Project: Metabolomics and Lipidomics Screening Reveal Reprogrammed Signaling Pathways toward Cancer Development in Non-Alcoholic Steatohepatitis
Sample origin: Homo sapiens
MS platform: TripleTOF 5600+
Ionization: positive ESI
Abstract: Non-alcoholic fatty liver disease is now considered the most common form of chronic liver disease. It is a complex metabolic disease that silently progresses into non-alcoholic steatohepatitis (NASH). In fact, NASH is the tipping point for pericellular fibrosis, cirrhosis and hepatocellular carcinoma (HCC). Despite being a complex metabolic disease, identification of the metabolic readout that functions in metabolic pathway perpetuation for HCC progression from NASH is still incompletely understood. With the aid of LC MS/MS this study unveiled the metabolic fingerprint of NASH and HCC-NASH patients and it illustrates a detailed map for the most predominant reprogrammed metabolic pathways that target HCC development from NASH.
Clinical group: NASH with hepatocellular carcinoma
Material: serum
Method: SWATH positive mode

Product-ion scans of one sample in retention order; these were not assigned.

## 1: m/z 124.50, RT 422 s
strong (>30%): 118.0872 58.0655
medium (5-30%): 114.0894 59.0726 91.0552 59.0495 117.0608 70.0665 65.0389 119.0904

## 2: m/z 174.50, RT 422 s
strong (>30%): 118.0646 146.0594 143.0726 115.0538 144.0804
medium (5-30%): 117.0564 91.0543 162.1119 142.0632 149.0213

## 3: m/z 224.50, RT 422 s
strong (>30%): 146.0587 188.0694 118.0635 144.0792
medium (5-30%): 189.0737 60.0801 170.0591 143.0713 147.0618 119.0671

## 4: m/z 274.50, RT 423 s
strong (>30%): 149.0231
medium (5-30%): 226.0259 210.0525 269.1264 150.0258 182.0567 205.0855 255.1761 152.1090
weak (<5%): 237.1600

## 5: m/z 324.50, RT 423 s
strong (>30%): 133.0862 89.0600 247.1452 177.1131 188.0712
medium (5-30%): 146.0582 283.1785 221.1386 239.1487 248.1480

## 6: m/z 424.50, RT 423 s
strong (>30%): 405.1535 411.2163 87.0426 415.2231 351.2086 409.2046 404.2434 391.1934 401.2327 420.1959

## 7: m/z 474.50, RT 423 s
strong (>30%): 453.2447 233.1627 445.1204 247.1424 341.0150 445.2517 453.7477 261.1589 120.0787 188.0700

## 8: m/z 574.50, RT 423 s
strong (>30%): 555.2431 569.2213 561.2687 559.2692 556.2505 557.2617 572.3491
medium (5-30%): 558.2805 553.2490 571.2229

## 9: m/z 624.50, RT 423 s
strong (>30%): 616.3708 610.1848 617.3742
medium (5-30%): 355.0676 611.1837 612.1855 612.3431 618.3620 614.3484 598.3594

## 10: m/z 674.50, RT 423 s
strong (>30%): 656.3594 654.3343 672.3318 657.3603 655.3375
medium (5-30%): 670.3547 616.3712 617.3660 658.3690 668.3569

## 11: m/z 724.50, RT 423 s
strong (>30%): 718.2772 712.3505 638.3533 721.3755 714.3727 701.4269 715.4058 720.4572 285.1023 717.4494

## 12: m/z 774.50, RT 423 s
strong (>30%): 765.4123 767.4304 755.3983 753.3986 768.4050 769.3859
medium (5-30%): 758.4180 766.4229 760.2164 750.4241

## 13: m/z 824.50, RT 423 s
strong (>30%): 805.4601 819.4681 573.3207 820.4620 814.3812 803.3395 801.4196 785.4827 817.3433 811.3637

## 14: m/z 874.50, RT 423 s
strong (>30%): 851.7151 852.3621 852.0331 638.3483 869.3852 852.4340 864.4715 285.0987 861.5146 865.0098

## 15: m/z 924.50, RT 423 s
strong (>30%): 905.4854 906.4807
medium (5-30%): 904.5079 907.5014 902.5200 910.4493 909.4747 920.4531
weak (<5%): 904.3629 906.2513

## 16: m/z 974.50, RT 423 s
strong (>30%): 972.5770 962.1960 961.8554 961.5148 951.4286 957.4260
medium (5-30%): 968.3779 969.2147 963.5163 964.3669

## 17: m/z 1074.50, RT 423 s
strong (>30%): 1068.7777 1052.6237 878.3074 285.0974 250.9216 1072.6581 1070.1343 1068.4995 1064.2291 1058.2943

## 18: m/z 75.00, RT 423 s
strong (>30%): 59.0485
medium (5-30%): 69.0441 61.0343 60.0795 60.0421 52.9999 56.0458 72.0798 72.0453 58.0670

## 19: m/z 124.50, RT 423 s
strong (>30%): 118.0866 58.0660
medium (5-30%): 59.0491 59.0730 70.0647 73.0657 65.0399 114.0928 121.0308 119.0883

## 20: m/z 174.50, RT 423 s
strong (>30%): 118.0643 146.0589 143.0719 115.0522 144.0783 117.0564 162.1122
medium (5-30%): 149.0211 142.0632 91.0539

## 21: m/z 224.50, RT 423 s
strong (>30%): 146.0590 188.0699 118.0639 144.0796 189.0743
medium (5-30%): 60.0798 143.0715 170.0602 147.0617 142.0648

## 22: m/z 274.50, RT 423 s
strong (>30%): 149.0231
medium (5-30%): 226.0271 269.1216 210.0516 150.0267 205.0861 182.0577 255.1690
weak (<5%): 198.0307 121.0291

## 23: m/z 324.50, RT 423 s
strong (>30%): 133.0873 89.0601 177.1133 247.1456 188.0723
medium (5-30%): 146.0617 221.1398 283.1786 248.1499 239.1508

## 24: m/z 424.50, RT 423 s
strong (>30%): 411.2206 405.1521 404.2337
medium (5-30%): 351.1990 133.0838 173.0776 412.2218 407.1660 87.0430 405.2365

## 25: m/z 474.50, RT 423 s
strong (>30%): 453.2471 463.2904 445.1201 120.0807 341.0172 233.1648 247.1427 188.0680 445.2510 429.0901

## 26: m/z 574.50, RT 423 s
strong (>30%): 555.2443 569.2250 561.2706 553.2444
medium (5-30%): 572.3443 571.2529 557.2730 559.2514 567.2094 556.2644

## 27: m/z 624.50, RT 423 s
strong (>30%): 616.3670 610.1764 617.3727
medium (5-30%): 355.0701 611.1901 614.3291 612.1926 531.3186 612.3231 598.3636

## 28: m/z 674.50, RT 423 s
strong (>30%): 654.3274 656.3598 672.3327 655.3268 657.3523
medium (5-30%): 670.3395 616.3564 671.3107 659.2913 429.0878

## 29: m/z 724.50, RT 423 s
strong (>30%): 717.3146 701.2634 638.3619 705.3815 719.3431 716.4221 715.3903 642.3820 285.1003 655.3295

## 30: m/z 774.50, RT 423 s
strong (>30%): 765.4031 767.4265 764.4395 755.4034 768.4265 766.4062 758.4209
medium (5-30%): 727.4446 758.2180 759.4220
